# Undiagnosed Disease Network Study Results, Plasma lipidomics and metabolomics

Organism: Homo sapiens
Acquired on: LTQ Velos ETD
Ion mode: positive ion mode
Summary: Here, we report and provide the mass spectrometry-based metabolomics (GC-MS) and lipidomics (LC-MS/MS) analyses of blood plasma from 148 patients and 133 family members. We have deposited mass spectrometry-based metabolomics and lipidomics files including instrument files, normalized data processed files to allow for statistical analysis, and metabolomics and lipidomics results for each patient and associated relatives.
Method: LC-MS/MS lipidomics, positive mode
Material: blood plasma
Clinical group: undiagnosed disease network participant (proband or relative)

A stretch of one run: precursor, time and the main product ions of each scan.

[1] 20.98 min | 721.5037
"184.028","100"; "185.004","30"; "186.104","18"; "480.464","2"; "481.505","2"; "597.635","3"

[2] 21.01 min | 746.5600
"184.005","62"; "184.972","6"; "603.676","13"; "604.590","100"; "605.522","44"; "727.643","5"; "728.635","2"

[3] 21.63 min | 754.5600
"361.329","22"; "362.312","26"; "363.307","4"; "392.394","100"; "393.321","95"; "394.285","14"; "735.617","31"; "736.606","10"

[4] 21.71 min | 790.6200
"184.022","100"; "185.012","23"; "186.038","8"; "343.197","4"; "522.271","2"; "747.511","19"; "790.612","15"

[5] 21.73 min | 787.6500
"184.026","100"; "185.005","31"; "186.017","7"; "769.706","17"

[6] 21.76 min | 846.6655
"184.040","12"; "661.658","16"; "704.101","3"; "787.835","8"; "788.692","100"

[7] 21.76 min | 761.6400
"184.019","100"; "185.013","18"; "185.984","3"; "742.649","14"; "743.659","5"

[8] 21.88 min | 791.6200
"124.999","3"; "184.073","100"; "185.076","33"; "186.077","24"; "187.081","3"

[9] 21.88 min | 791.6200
"183.984","100"; "184.967","34"; "186.001","23"; "187.093","3"; "761.973","4"

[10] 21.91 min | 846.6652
"184.070","4"; "661.643","29"; "787.669","20"; "788.656","100"; "816.773","7"

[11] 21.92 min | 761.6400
"184.038","100"; "184.984","19"; "185.996","2"; "742.672","14"; "743.695","4"

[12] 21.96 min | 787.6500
"184.077","100"; "185.050","28"; "186.068","10"; "769.762","19"

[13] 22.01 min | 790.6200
"183.992","100"; "185.007","26"; "186.017","10"; "406.322","3"; "666.594","15"; "747.587","3"; "760.626","6"; "768.994","2"; "772.692","3"

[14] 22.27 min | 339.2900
"81.066","15"; "83.061","9"; "93.029","5"; "95.058","26"; "97.054","14"; "107.035","7"; "109.044","19"; "111.016","11"; "120.995","22"; "123.022","11"; "124.984","6"; "135.001","27"; "137.004","6"; "139.004","5"; "149.022","21"; "151.044","9"; "153.044","6"; "163.070","12"; "165.073","8"; "167.033","5"; "177.084","9"; "191.122","6"; "246.197","9"; "247.195","59"; "263.180","4"; "264.262","12"; "265.208","100"; "321.264","9"

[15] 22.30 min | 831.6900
"184.073","100"

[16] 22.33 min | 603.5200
"149.050","6"; "245.189","10"; "246.202","9"; "247.217","6"; "263.196","17"; "264.198","18"; "265.232","17"; "266.209","15"; "319.256","19"; "320.251","25"; "321.247","9"; "339.277","10"; "340.288","11"; "420.361","6"; "434.396","6"; "448.387","6"; "490.497","6"; "504.450","8"; "510.497","30"; "511.481","9"; "527.530","8"; "528.517","71"; "529.504","21"; "545.658","12"; "546.524","100"; "547.513","31"; "584.544","40"; "585.571","14"

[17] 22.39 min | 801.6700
"184.079","100"; "185.074","26"; "186.037","10"; "783.799","21"

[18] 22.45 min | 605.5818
"299.267","74"; "300.203","4"; "345.394","4"; "346.353","63"; "569.817","6"; "570.596","82"; "588.543","100"

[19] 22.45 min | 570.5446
"120.987","5"; "123.035","5"; "125.121","3"; "135.026","9"; "137.010","6"; "149.057","6"; "151.049","5"; "158.197","4"; "163.136","3"; "172.208","3"; "207.122","5"; "225.142","52"; "253.235","4"; "254.240","27"; "271.296","13"; "272.268","100"; "283.287","2"; "299.240","44"; "328.318","17"; "496.556","9"; "553.400","3"

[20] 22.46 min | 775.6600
"184.026","100"; "185.010","30"; "186.025","11"; "757.703","22"

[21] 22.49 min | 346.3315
"93.011","4"; "96.049","5"; "97.055","8"; "98.073","5"; "99.088","6"; "106.983","3"; "111.061","8"; "113.086","4"; "115.096","4"; "121.021","18"; "122.083","4"; "123.012","4"; "135.066","19"; "139.038","4"; "149.063","12"; "150.076","4"; "153.087","4"; "158.162","5"; "163.080","4"; "171.171","4"; "172.205","5"; "253.313","13"; "254.260","53"; "271.302","17"; "272.292","100"; "328.366","6"; "329.194","5"; "346.335","18"

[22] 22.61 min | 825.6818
"183.958","100"; "184.878","3"; "764.616","3"; "765.625","15"; "766.599","28"; "795.474","2"; "796.359","3"; "807.697","20"

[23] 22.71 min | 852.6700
"125.000","4"; "184.073","100"; "185.077","20"; "186.077","7"

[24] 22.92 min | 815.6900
"184.052","100"; "185.039","23"; "186.025","7"; "796.732","10"; "797.743","20"

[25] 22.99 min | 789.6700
"184.004","100"; "185.008","29"; "185.993","10"; "771.654","23"

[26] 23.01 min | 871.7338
"104.107","7"; "155.835","5"; "184.073","100"; "245.903","5"; "250.118","9"; "268.130","12"; "361.822","5"; "417.733","5"; "431.654","6"; "453.842","6"; "476.465","7"; "485.465","5"; "547.465","5"; "633.370","6"; "688.530","20"; "842.759","6"

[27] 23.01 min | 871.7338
"184.122","8"; "250.205","7"; "268.170","17"; "269.193","6"; "506.284","4"; "572.506","5"; "588.655","6"; "597.577","4"; "601.487","5"; "604.758","6"; "627.967","4"; "687.596","4"; "688.599","98"; "689.641","10"; "728.578","5"; "747.669","5"; "752.658","5"; "787.645","32"; "795.781","11"; "811.270","5"; "812.644","100"; "813.683","55"; "815.529","5"; "825.683","5"; "841.899","4"; "852.666","5"; "853.865","20"; "854.921","10"

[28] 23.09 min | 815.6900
"184.031","100"; "185.040","29"; "186.108","10"; "797.771","25"; "806.852","2"; "815.681","2"

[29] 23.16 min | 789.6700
"184.067","100"; "185.072","26"; "186.056","11"; "771.788","20"

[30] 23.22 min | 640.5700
"109.032","4"; "133.086","8"; "198.864","4"; "249.157","3"; "255.232","11"; "283.262","100"; "311.294","12"; "339.289","4"; "340.290","8"; "341.294","7"; "373.368","7"; "385.128","4"; "390.840","4"; "494.489","4"; "525.399","4"; "600.505","4"; "605.546","6"; "610.393","3"; "622.620","11"

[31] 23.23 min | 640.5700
"255.215","3"; "283.207","17"; "311.353","4"; "339.259","34"; "340.258","72"; "341.249","47"; "342.296","2"; "355.435","3"; "604.603","3"; "605.539","76"; "622.554","30"; "623.540","100"

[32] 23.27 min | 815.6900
"184.008","100"; "184.992","13"; "185.991","4"; "797.703","18"

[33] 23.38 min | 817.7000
"184.004","100"; "184.997","27"; "186.011","10"; "761.637","7"; "774.714","3"; "799.760","13"

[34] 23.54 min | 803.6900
"183.992","100"; "184.981","27"; "185.976","8"; "785.688","23"

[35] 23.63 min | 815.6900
"183.993","100"; "185.021","6"; "756.602","6"; "785.508","3"; "796.678","2"; "797.731","16"

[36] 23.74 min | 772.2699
"147.065","10"; "149.045","47"; "167.055","7"; "184.073","8"; "207.032","17"; "209.011","5"; "221.084","100"; "225.042","65"; "239.094","36"; "281.050","38"; "285.009","3"; "295.102","21"; "299.061","32"; "313.113","3"; "355.069","11"; "359.028","2"; "369.121","8"

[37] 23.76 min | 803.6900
"183.989","100"; "184.953","17"; "185.950","3"; "785.684","14"; "803.689","16"

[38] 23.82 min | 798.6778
"124.999","3"; "184.073","100"; "185.076","10"; "264.268","5"; "265.272","3"; "615.625","3"; "739.562","3"

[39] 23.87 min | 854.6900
"183.969","100"; "184.882","5"; "592.551","3"; "671.673","3"; "794.574","17"; "795.588","27"

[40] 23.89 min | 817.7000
"184.000","100"; "184.974","28"; "185.986","10"; "671.735","5"; "693.633","12"; "798.875","2"; "799.724","26"

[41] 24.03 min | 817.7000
"184.069","100"; "185.058","27"; "186.052","10"; "799.794","24"

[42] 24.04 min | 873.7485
"104.106","6"; "111.939","3"; "134.897","3"; "134.995","3"; "184.073","100"; "185.077","12"; "186.077","5"; "203.796","3"; "225.872","3"; "250.119","4"; "266.138","3"; "268.130","10"; "309.273","5"; "428.980","3"; "465.696","3"; "489.216","3"; "596.577","3"; "635.387","5"

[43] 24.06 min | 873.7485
"184.017","22"; "268.044","32"; "269.125","7"; "526.410","6"; "575.493","11"; "576.541","12"; "590.592","8"; "593.525","7"; "597.616","15"; "599.562","29"; "600.627","8"; "614.696","7"; "635.358","74"; "688.763","13"; "690.405","55"; "691.717","16"; "788.883","8"; "789.694","13"; "813.768","12"; "814.557","34"; "815.623","49"; "827.780","10"; "837.770","19"; "838.799","12"; "853.992","7"; "855.625","100"; "856.668","41"; "865.125","8"

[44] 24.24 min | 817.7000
"184.008","100"; "184.993","18"; "186.021","6"; "799.778","20"

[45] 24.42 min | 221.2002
"99.005","2"; "100.130","3"; "109.150","11"; "110.009","3"; "113.079","5"; "122.140","5"; "123.133","11"; "133.169","3"; "136.065","5"; "137.134","7"; "152.189","3"; "153.124","6"; "159.196","4"; "162.092","14"; "163.212","28"; "164.137","3"; "165.098","17"; "177.147","14"; "179.009","31"; "185.118","3"; "192.084","2"; "193.087","21"; "193.778","3"; "203.167","100"; "204.144","13"

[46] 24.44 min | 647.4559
"147.117","1"; "189.164","1"; "291.114","1"; "347.177","5"; "348.180","1"; "385.229","2"; "403.240","1"; "441.292","13"; "442.295","3"; "591.396","3"; "592.399","1"; "647.458","100"

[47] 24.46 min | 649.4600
"347.257","5"; "348.300","5"; "385.353","8"; "386.351","11"; "441.492","53"; "442.424","100"; "443.395","14"; "536.496","3"; "591.702","6"; "592.550","40"; "593.542","8"

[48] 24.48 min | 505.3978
"245.230","4"; "253.078","10"; "263.182","5"; "269.172","5"; "282.262","5"; "310.995","5"; "319.324","7"; "371.300","6"; "375.293","5"; "379.012","6"; "393.343","7"; "406.805","5"; "417.232","6"; "420.186","5"; "422.912","5"; "434.415","11"; "443.449","5"; "445.329","25"; "447.404","22"; "449.399","6"; "461.364","5"; "463.058","10"; "469.460","13"; "475.465","11"; "487.512","100"; "488.408","27"; "496.850","85"; "497.572","33"

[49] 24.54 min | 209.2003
"100.133","19"; "110.040","3"; "113.101","3"; "121.141","2"; "123.997","21"; "135.031","4"; "138.085","3"; "139.125","21"; "148.941","63"; "150.074","5"; "150.987","7"; "152.067","31"; "153.058","15"; "163.099","8"; "166.985","42"; "173.145","5"; "177.091","2"; "181.114","8"; "182.098","63"; "183.062","2"; "190.079","3"; "191.045","100"; "192.088","20"

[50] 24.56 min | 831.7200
"184.009","100"; "185.017","14"; "186.015","3"; "813.797","14"

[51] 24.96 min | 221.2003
"85.061","3"; "95.120","5"; "99.106","4"; "112.059","3"; "113.091","6"; "119.010","2"; "148.101","5"; "149.135","7"; "151.168","12"; "161.082","48"; "162.043","48"; "163.115","31"; "165.158","11"; "167.006","3"; "175.147","31"; "177.112","2"; "178.064","13"; "179.179","23"; "179.978","5"; "180.937","4"; "193.073","32"; "203.154","100"; "203.990","12"; "209.780","5"
